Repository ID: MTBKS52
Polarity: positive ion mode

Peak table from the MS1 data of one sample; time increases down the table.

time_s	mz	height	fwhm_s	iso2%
295	171.994	9.1e0	6	-
296	851.258	2.9e1	3	-
296	159.964	1.5e1	3	-
296	677.219	5.0e1	4	-
296	111.989	1.6e1	8	-
297	225.083	3.4e1	5	-
297	449.101	1.5e1	5	-
297	548.047	2.1e1	5	-
297	114.972	1.2e1	4	-
297	100.512	1.1e1	7	-
297	788.227	8.1e0	4	-
298	373.124	1.3e1	4	-
298	355.124	5.3e1	5	-
298	394.211	1.3e1	3	-
299	128.954	4.2e1	11	-
299	347.079	3.7e1	4	-
300	100.508	9.1e0	4	-
300	624.282	3.5e1	9	-
301	189.098	4.8e1	4	-
301	578.168	4.1e1	4	-
301	438.109	4.0e1	3	-
301	141.963	3.5e1	4	-
301	711.296	1.5e1	4	-
301	886.947	1.5e1	4	-
302	701.179	5.8e1	4	-
302	641.591	2.0e1	4	-
302	695.115	9.1e0	3	-
302	113.966	4.8e1	30	-
302	702.205	2.8e1	3	-
302	540.238	2.3e1	3	-
303	331.086	4.0e1	3	-
303	169.983	1.5e1	8	-
303	596.284	3.0e1	3	-
304	341.144	2.2e1	5	-
304	186.958	3.6e1	14	-
305	348.075	1.9e1	3	-
306	463.157	3.7e1	4	-
306	141.960	3.4e1	10	-
306	479.124	2.8e1	4	-
306	156.967	1.0e1	3	-
306	442.233	5.9e1	3	-
306	307.109	5.7e1	4	-
306	112.964	1.0e1	5	-
307	447.188	6.3e1	3	-
307	657.160	9.3e0	6	-
308	594.278	5.7e1	11	-
308	553.263	2.3e1	3	-
308	569.180	4.2e1	4	-
309	186.960	3.8e1	8	-
309	191.144	1.3e1	4	-
309	588.320	6.3e1	4	-
310	128.951	3.4e1	8	-
312	607.165	3.9e1	4	-
312	503.195	5.4e1	3	-
313	550.245	2.6e1	6	-
313	945.868	1.0e1	7	-
313	357.140	3.3e1	3	-
313	111.985	1.5e1	6	-
313	102.011	9.1e0	3	-
314	785.199	4.8e1	4	-
314	761.279	3.4e1	3	-
314	401.166	3.5e1	4	-
314	743.250	2.7e1	3	-
315	123.046	1.7e1	3	-
316	844.199	1.1e1	5	-
317	469.043	2.0e1	4	-
317	332.092	1.9e1	4	-
317	605.098	1.8e1	3	-
318	1477.396	4.1e1	2	-
318	983.256	3.1e1	4	-
318	1321.297	1.6e1	3	-
318	747.250	9.1e0	3	-
318	766.283	9.9e0	5	-
319	1009.195	4.1e1	4	-
319	593.067	2.4e1	2	-
319	1501.307	2.6e1	3	-
319	546.068	1.8e1	3	-
320	112.018	1.5e1	8	-
320	351.073	4.1e1	3	-
320	301.073	3.5e1	4	-
320	508.117	1.9e1	5	-
321	284.076	2.8e1	3	-
321	815.207	6.3e1	4	-
321	520.234	3.4e1	4	-
321	177.127	1.4e1	3	-
321	802.240	1.1e1	4	-
322	133.103	2.0e1	4	-
323	115.966	1.4e1	5	-
324	112.021	1.7e1	4	-
324	159.966	1.4e1	4	-
324	521.227	1.6e1	6	-
325	145.936	1.6e1	4	-
325	111.986	1.4e1	6	-
325	520.239	3.7e1	7	-
326	741.192	1.7e1	8	-
326	100.511	1.2e1	10	-
327	149.025	2.4e1	2	-
327	720.228	3.5e1	3	-
327	158.005	2.2e1	9	-
327	114.972	9.1e0	13	-
328	110.019	1.7e1	9	-
328	641.183	1.6e1	6	-
328	112.961	9.1e0	6	-
329	186.958	3.7e1	5	-
329	509.142	3.0e1	4	-
329	744.225	5.5e1	4	-
329	392.260	4.7e1	4	-
329	186.960	4.7e1	19	-
329	115.970	1.2e1	3	-
330	139.984	8.4e0	4	-
330	331.089	3.8e1	3	-
331	655.180	2.3e1	3	-
331	718.225	1.9e1	5	-
331	479.129	1.3e1	3	-
331	588.081	1.0e1	5	-
332	516.168	6.2e1	3	-
332	759.214	4.8e1	2	-
332	671.205	4.2e1	5	-
332	514.146	2.6e1	5	-
332	110.015	1.2e1	3	-
333	557.164	4.2e1	4	-
335	317.246	2.9e1	3	-
335	595.296	4.6e1	3	-
335	102.022	8.7e0	2	-
337	100.508	1.2e1	15	-
337	757.213	1.9e1	6	-
338	720.224	6.2e1	4	-
338	600.316	1.9e1	3	-
339	171.998	1.5e1	8	-
339	771.247	4.2e1	5	-
340	128.954	4.9e1	31	-
340	111.984	2.1e1	9	-
340	420.180	1.4e1	3	-
341	405.136	4.7e1	4	-
341	209.087	1.7e1	4	-
341	832.225	9.1e0	6	-
341	111.524	9.1e0	6	-
342	742.204	4.9e1	4	-
343	156.973	1.2e1	4	-
343	788.134	1.0e1	4	-
344	112.017	2.9e1	3	-
344	680.208	1.6e1	3	-
345	158.002	1.6e1	7	-
345	184.995	8.2e0	4	-
346	330.081	2.8e1	3	-
347	595.292	2.3e1	5	-
347	145.935	1.8e1	11	-
347	102.013	8.7e0	5	-
348	613.311	4.4e1	4	-
348	271.197	4.0e1	3	-
348	451.253	3.0e1	3	-
348	142.964	8.1e0	5	-
349	186.958	3.9e1	12	-
349	759.207	2.1e1	5	-
349	1051.106	1.9e1	3	-
349	156.976	1.2e1	4	-
349	801.206	1.1e1	5	-
350	141.962	4.6e1	33	-
352	110.017	1.9e1	14	-
352	110.022	1.7e1	5	-
352	158.007	1.6e1	4	-
353	139.041	5.9e1	4	-
353	121.029	2.4e1	3	-
353	493.130	1.5e1	6	-
354	114.969	9.0e0	6	-
355	115.971	1.2e1	3	-
355	1464.195	5.7e1	4	-
355	186.962	4.1e1	10	-
355	527.157	2.0e1	6	-
355	925.236	1.7e1	5	-
355	340.138	1.5e1	3	-
356	527.168	2.5e1	3	-
356	341.143	1.5e1	6	-
356	703.260	2.2e1	3	-
357	154.996	1.0e1	2	-
357	100.507	1.3e1	10	-
358	141.959	3.6e1	16	-
358	130.012	1.0e1	5	-
359	1136.742	1.3e1	4	-
359	1286.105	1.0e1	3	-
360	113.966	5.8e1	40	-
360	186.958	4.4e1	6	-
361	130.969	6.2e1	51	-
361	741.196	1.4e1	5	-
361	145.927	1.1e1	3	-
362	169.978	1.6e1	6	-
362	719.222	1.2e1	5	-
363	631.162	3.3e1	3	-
363	100.508	1.7e1	2	-
363	775.214	4.6e1	3	-
363	673.247	2.1e1	4	-
364	111.981	1.8e1	13	-
365	114.975	1.0e1	4	-
366	527.156	2.6e1	3	-
366	493.149	1.6e1	3	-
366	143.961	1.0e1	4	-
366	671.202	5.0e1	5	-
367	145.933	2.0e1	3	-
367	130.006	1.4e1	3	-
368	141.964	4.4e1	13	-
